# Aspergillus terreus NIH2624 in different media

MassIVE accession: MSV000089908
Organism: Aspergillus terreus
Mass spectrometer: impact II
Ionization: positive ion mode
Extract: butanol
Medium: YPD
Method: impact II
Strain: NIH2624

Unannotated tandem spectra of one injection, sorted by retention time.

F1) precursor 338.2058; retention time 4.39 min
161.1023 : 188
175.1181 : 1000
176.1229 : 135
177.1327 : 53
183.1446 : 107
193.1289 : 129
221.1245 : 34
274.1891 : 181
320.1951 : 542
321.1983 : 103

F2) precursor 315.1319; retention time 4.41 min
167.0552 : 171
211.0824 : 1000
212.0855 : 156
235.0831 : 110
239.0780 : 754
240.0812 : 116
247.0831 : 112
265.0945 : 85
283.1054 : 474
284.1082 : 83

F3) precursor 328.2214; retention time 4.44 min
158.0907 : 97
160.0708 : 138
168.0600 : 203
169.1288 : 1000
170.0766 : 85
170.1307 : 93
173.1233 : 101
183.1441 : 130
231.1662 : 101
235.0826 : 102

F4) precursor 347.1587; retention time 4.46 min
132.0961 : 84
185.1601 : 1000
186.0867 : 70
186.1634 : 120
188.1234 : 34
213.1553 : 98
231.1665 : 279
232.1697 : 40
236.1235 : 40
250.1037 : 44

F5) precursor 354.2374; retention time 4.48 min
167.1492 : 1000
168.1521 : 118
193.1292 : 250
194.1134 : 160
195.1447 : 354
197.1240 : 201
211.1402 : 213
212.1237 : 408
223.1404 : 93
309.1785 : 183

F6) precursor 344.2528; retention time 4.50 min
118.0811 : 53
129.0602 : 216
169.1284 : 82
183.1447 : 91
185.1602 : 463
186.1632 : 60
197.1241 : 1000
198.1275 : 122
213.1555 : 39
231.1666 : 162

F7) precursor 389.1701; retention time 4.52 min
197.1241 : 341
210.0871 : 147
227.1144 : 503
228.0981 : 427
245.1250 : 1000
246.1095 : 672
255.1098 : 257
257.1256 : 226
329.1483 : 683
343.1642 : 421

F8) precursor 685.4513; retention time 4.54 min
118.0808 : 401
185.1598 : 94
197.1240 : 1000
198.1276 : 107
213.1557 : 215
225.1194 : 521
324.1900 : 128
338.2058 : 90
342.2014 : 367
342.2380 : 123

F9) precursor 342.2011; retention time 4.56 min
129.0600 : 170
147.0865 : 179
161.1021 : 1000
162.1059 : 367
175.1179 : 236
183.1445 : 183
197.1239 : 769
231.1093 : 182
320.1951 : 368
321.1985 : 256

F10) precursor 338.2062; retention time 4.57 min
144.0964 : 95
161.1022 : 1000
162.1066 : 108
175.1183 : 178
179.1130 : 184
183.1444 : 115
197.1243 : 224
207.1084 : 107
274.1892 : 149
320.1951 : 519

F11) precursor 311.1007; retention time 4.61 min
120.0756 : 394
231.0880 : 488
247.0835 : 619
248.0895 : 200
249.0991 : 1000
250.1023 : 183
265.0946 : 542
275.0793 : 781
283.1052 : 161
311.1009 : 639

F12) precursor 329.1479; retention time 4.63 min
119.0440 : 85
120.0756 : 97
136.0700 : 1000
137.0734 : 115
158.0911 : 437
160.0706 : 100
168.0760 : 118
169.0915 : 93
222.1088 : 189
250.1044 : 220

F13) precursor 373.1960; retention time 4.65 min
162.0863 : 96
163.0817 : 103
211.1400 : 98
212.1239 : 211
214.1031 : 1000
215.1076 : 106
216.1190 : 790
230.1349 : 796
299.1730 : 143
359.1953 : 125

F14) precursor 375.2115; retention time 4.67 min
194.1130 : 206
212.1238 : 82
214.1033 : 667
215.1068 : 86
216.1190 : 1000
217.1226 : 104
218.0885 : 128
230.1348 : 557
244.0924 : 96
331.1747 : 204

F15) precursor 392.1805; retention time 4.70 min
136.0700 : 472
141.0966 : 319
165.0497 : 257
169.0922 : 830
182.0767 : 130
211.1037 : 1000
242.0779 : 114
245.1249 : 146
246.1091 : 195
333.1342 : 268

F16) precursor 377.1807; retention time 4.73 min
183.1442 : 123
194.1130 : 1000
195.1162 : 120
210.0828 : 124
214.1031 : 823
215.1066 : 258
216.1171 : 126
218.0882 : 122
230.1350 : 191
331.1748 : 535

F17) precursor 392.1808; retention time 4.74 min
136.0701 : 432
141.0969 : 299
169.0925 : 749
182.0764 : 414
211.1035 : 1000
232.0685 : 282
245.1251 : 470
246.1093 : 355
260.0637 : 414
345.1544 : 332

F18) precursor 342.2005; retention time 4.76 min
183.1082 : 258
183.1444 : 591
231.1819 : 785
247.1773 : 279
251.2081 : 256
275.1001 : 366
275.1733 : 1000
277.1885 : 441
293.1838 : 489
321.1795 : 385

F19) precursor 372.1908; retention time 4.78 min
161.1021 : 1000
162.1065 : 119
179.1132 : 138
209.1030 : 705
210.1077 : 130
214.1033 : 205
216.1191 : 188
308.1734 : 221
354.1800 : 896
355.1830 : 190

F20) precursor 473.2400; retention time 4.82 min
158.0915 : 390
185.1025 : 309
204.0827 : 1000
214.1033 : 383
231.0941 : 257
264.1205 : 453
271.1273 : 234
298.1894 : 231
317.1692 : 591
470.2289 : 242

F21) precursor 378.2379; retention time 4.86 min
120.0757 : 736
176.1020 : 349
181.1652 : 263
198.1077 : 236
217.1292 : 1000
221.1244 : 351
227.1715 : 373
229.1511 : 346
279.1679 : 213
319.1639 : 294

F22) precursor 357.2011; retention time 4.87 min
167.1491 : 519
178.1178 : 616
180.0971 : 710
188.0662 : 430
194.1130 : 1000
199.0824 : 520
199.1762 : 627
256.0952 : 503
284.0898 : 653
337.1177 : 480

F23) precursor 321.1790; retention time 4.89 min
120.0763 : 209
128.1011 : 1000
136.0700 : 174
144.0754 : 342
147.0530 : 156
159.0866 : 152
162.0862 : 578
195.0571 : 185
208.0924 : 262
321.1785 : 170

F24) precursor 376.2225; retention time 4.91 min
120.0756 : 706
162.0862 : 387
183.1442 : 564
214.1031 : 450
222.1089 : 1000
244.0923 : 544
263.1364 : 788
273.1576 : 452
319.1638 : 904
332.2319 : 453

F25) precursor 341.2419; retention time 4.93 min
199.1766 : 494
231.1816 : 913
233.1250 : 396
275.1729 : 1000
277.1888 : 533
281.0895 : 764
293.1842 : 581
309.0846 : 658
321.1794 : 440
339.1691 : 555

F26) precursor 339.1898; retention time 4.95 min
161.1021 : 261
207.1085 : 341
219.1089 : 230
231.1821 : 833
233.1248 : 276
275.1733 : 1000
277.1886 : 547
293.1840 : 545
321.1790 : 471
339.1888 : 223

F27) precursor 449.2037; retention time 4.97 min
331.1746 : 110
359.1704 : 107
378.1531 : 475
379.1602 : 1000
380.1627 : 166
431.2656 : 209
446.1975 : 93
446.2296 : 226
447.1842 : 92
447.2196 : 143

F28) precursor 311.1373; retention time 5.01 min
114.0366 : 93
119.0441 : 105
120.0757 : 611
136.0701 : 1000
137.0735 : 101
146.0547 : 212
177.0973 : 118
205.0928 : 156
238.1193 : 615
239.1223 : 118

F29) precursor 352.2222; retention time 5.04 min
146.0911 : 228
159.0867 : 292
175.1181 : 489
181.0712 : 1000
186.0864 : 167
192.0975 : 249
193.1289 : 168
199.0824 : 287
209.0667 : 302
334.2110 : 217

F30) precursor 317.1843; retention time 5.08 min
154.0809 : 251
155.0843 : 91
156.0965 : 146
170.1125 : 281
174.1228 : 1000
175.1259 : 124
220.1294 : 735
221.1326 : 93
239.1150 : 80
285.1215 : 64

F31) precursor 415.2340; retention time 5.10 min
156.1331 : 194
183.1446 : 218
188.0664 : 399
205.0931 : 347
300.1210 : 184
302.1478 : 1000
303.1500 : 174
353.1487 : 404
412.1944 : 166
412.2236 : 417

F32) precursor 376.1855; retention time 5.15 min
120.0754 : 204
166.0809 : 128
170.0551 : 1000
170.1128 : 133
171.0583 : 144
183.1080 : 148
216.1188 : 130
218.1142 : 234
255.1098 : 130
373.1750 : 137

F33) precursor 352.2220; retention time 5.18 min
133.0703 : 62
175.1181 : 1000
176.1231 : 159
177.1333 : 96
193.1290 : 141
197.1240 : 54
221.1246 : 65
288.2047 : 155
334.2109 : 613
335.2141 : 136

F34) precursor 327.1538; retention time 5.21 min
182.0765 : 218
231.0878 : 463
247.0830 : 625
249.1927 : 374
251.0781 : 268
265.0946 : 631
275.0794 : 1000
276.0820 : 243
293.0904 : 195
325.1164 : 490

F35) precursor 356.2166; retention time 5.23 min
129.0600 : 185
132.0963 : 119
169.1286 : 64
197.1240 : 1000
198.1268 : 108
226.0823 : 205
245.1979 : 78
281.0902 : 132
289.1886 : 105
291.2043 : 71

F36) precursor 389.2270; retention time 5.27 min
175.1179 : 181
180.0970 : 170
209.1029 : 118
227.1141 : 130
228.0979 : 190
230.1350 : 1000
231.1382 : 136
260.0635 : 91
329.1590 : 135
368.1957 : 146

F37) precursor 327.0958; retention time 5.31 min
170.1124 : 246
180.0970 : 171
188.0658 : 129
188.1387 : 750
214.0821 : 154
215.0777 : 257
234.1454 : 1000
249.1927 : 194
265.0948 : 160
281.0898 : 246

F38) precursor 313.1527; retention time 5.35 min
120.0754 : 1000
121.0785 : 109
166.0813 : 59
177.0612 : 90
178.0686 : 137
182.0914 : 72
194.0643 : 114
197.1230 : 60
222.0594 : 285
285.1206 : 54

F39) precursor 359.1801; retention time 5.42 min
128.0284 : 184
168.0967 : 583
195.0874 : 230
196.0922 : 1000
197.0965 : 132
202.0818 : 786
214.1034 : 373
281.0895 : 239
285.1210 : 149
309.0855 : 131

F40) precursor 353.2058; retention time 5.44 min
175.1180 : 402
194.1133 : 231
221.1246 : 1000
222.1283 : 199
237.1200 : 336
245.1981 : 216
289.1888 : 383
291.2038 : 235
307.1990 : 213
353.2058 : 605

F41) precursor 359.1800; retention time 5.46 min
128.0285 : 142
168.0969 : 508
182.0767 : 135
186.0865 : 347
195.0873 : 180
196.0923 : 1000
202.0820 : 496
214.1035 : 413
250.1038 : 143
281.0898 : 162

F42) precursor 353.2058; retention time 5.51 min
177.1338 : 418
194.1130 : 633
221.1245 : 273
223.1403 : 525
233.1247 : 262
245.1980 : 995
289.1888 : 1000
291.2042 : 843
307.1997 : 718
335.1952 : 757

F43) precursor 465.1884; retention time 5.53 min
180.0969 : 221
263.0789 : 635
291.0738 : 1000
308.1021 : 223
309.0850 : 379
315.0858 : 237
336.1897 : 343
405.1559 : 212
430.1508 : 193
465.1895 : 378

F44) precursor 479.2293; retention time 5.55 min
194.1129 : 584
228.0975 : 327
237.1201 : 219
263.0787 : 580
291.0740 : 1000
309.0854 : 410
317.1479 : 240
322.2108 : 614
420.1554 : 513
479.2296 : 816

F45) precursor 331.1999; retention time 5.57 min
120.0754 : 41
132.0751 : 42
188.1387 : 718
189.1420 : 113
234.1453 : 1000
235.1486 : 165

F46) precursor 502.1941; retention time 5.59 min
214.0574 : 40
242.0527 : 150
259.0800 : 59
260.0638 : 59
309.1328 : 108
327.1436 : 1000
328.1468 : 184
329.1491 : 26
343.1022 : 21
499.2366 : 24

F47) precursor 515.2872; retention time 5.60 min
176.1021 : 411
194.1129 : 1000
228.0983 : 807
245.1463 : 345
320.1953 : 507
338.2053 : 371
341.1846 : 405
498.2607 : 538
512.2413 : 258
515.2858 : 309

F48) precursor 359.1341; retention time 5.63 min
197.0538 : 121
198.0616 : 1000
199.0648 : 118
214.0569 : 801
215.0599 : 94
232.0679 : 184
241.0683 : 115
242.0526 : 174
295.1164 : 105
341.1228 : 495

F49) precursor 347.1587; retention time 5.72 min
140.1378 : 352
186.1443 : 985
251.0783 : 344
265.0948 : 1000
266.0980 : 671
283.1056 : 246
293.0902 : 672
294.0931 : 481
309.0855 : 325
345.1800 : 426

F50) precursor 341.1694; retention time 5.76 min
140.0651 : 122
154.0810 : 188
164.0653 : 168
166.0812 : 262
182.0764 : 1000
184.1285 : 116
221.1246 : 150
265.0947 : 519
283.1055 : 113
293.0901 : 240

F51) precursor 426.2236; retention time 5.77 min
154.0811 : 1000
168.0607 : 292
188.0662 : 530
194.1128 : 313
221.1247 : 981
239.1358 : 456
267.1318 : 582
267.1676 : 976
329.2057 : 245
339.1900 : 233

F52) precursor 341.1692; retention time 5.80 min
154.0807 : 283
164.0652 : 193
164.1020 : 284
166.0809 : 291
180.0968 : 195
182.0762 : 1000
184.1282 : 449
186.1441 : 450
221.1243 : 230
265.0946 : 350

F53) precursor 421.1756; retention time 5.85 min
182.0916 : 433
228.0982 : 700
255.1093 : 233
264.1200 : 285
313.1679 : 545
357.1585 : 1000
358.1619 : 277
359.1734 : 307
375.1697 : 415
403.1646 : 677

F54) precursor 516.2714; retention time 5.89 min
176.1018 : 406
194.1130 : 1000
222.1080 : 254
228.0974 : 157
339.1686 : 186
387.1913 : 174
498.2611 : 525
499.2639 : 145
514.2568 : 134
516.2719 : 466

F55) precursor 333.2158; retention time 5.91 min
120.0754 : 58
132.0749 : 27
174.1227 : 1000
175.1259 : 123
178.0819 : 30
188.0663 : 28
220.1292 : 873
221.1324 : 124
244.0936 : 53
263.0792 : 40

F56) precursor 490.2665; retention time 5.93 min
194.1129 : 119
228.0979 : 213
289.1888 : 123
331.1746 : 1000
332.1776 : 201
359.1700 : 160
377.1805 : 141
486.2614 : 174
487.2634 : 184
490.2650 : 144

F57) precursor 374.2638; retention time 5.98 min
198.0616 : 837
214.0569 : 1000
215.0601 : 123
232.0679 : 270
241.0685 : 146
242.0525 : 269
309.1324 : 113
327.1435 : 141
355.1387 : 500
356.1420 : 109

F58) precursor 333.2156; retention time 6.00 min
120.0755 : 58
132.0750 : 32
140.1381 : 29
148.1069 : 79
174.1228 : 1000
175.1256 : 111
176.1017 : 82
220.1292 : 841
221.1319 : 123
265.0951 : 27

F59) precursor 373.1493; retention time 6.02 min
197.0538 : 127
198.0616 : 986
199.0649 : 124
214.0569 : 1000
215.0601 : 121
232.0679 : 256
242.0526 : 260
327.1433 : 120
355.1387 : 585
356.1418 : 123

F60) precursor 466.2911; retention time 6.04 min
176.1020 : 156
194.1129 : 243
242.0525 : 124
260.0638 : 77
289.1886 : 136
327.1432 : 512
334.2108 : 162
353.2055 : 118
448.2807 : 99
466.2915 : 1000
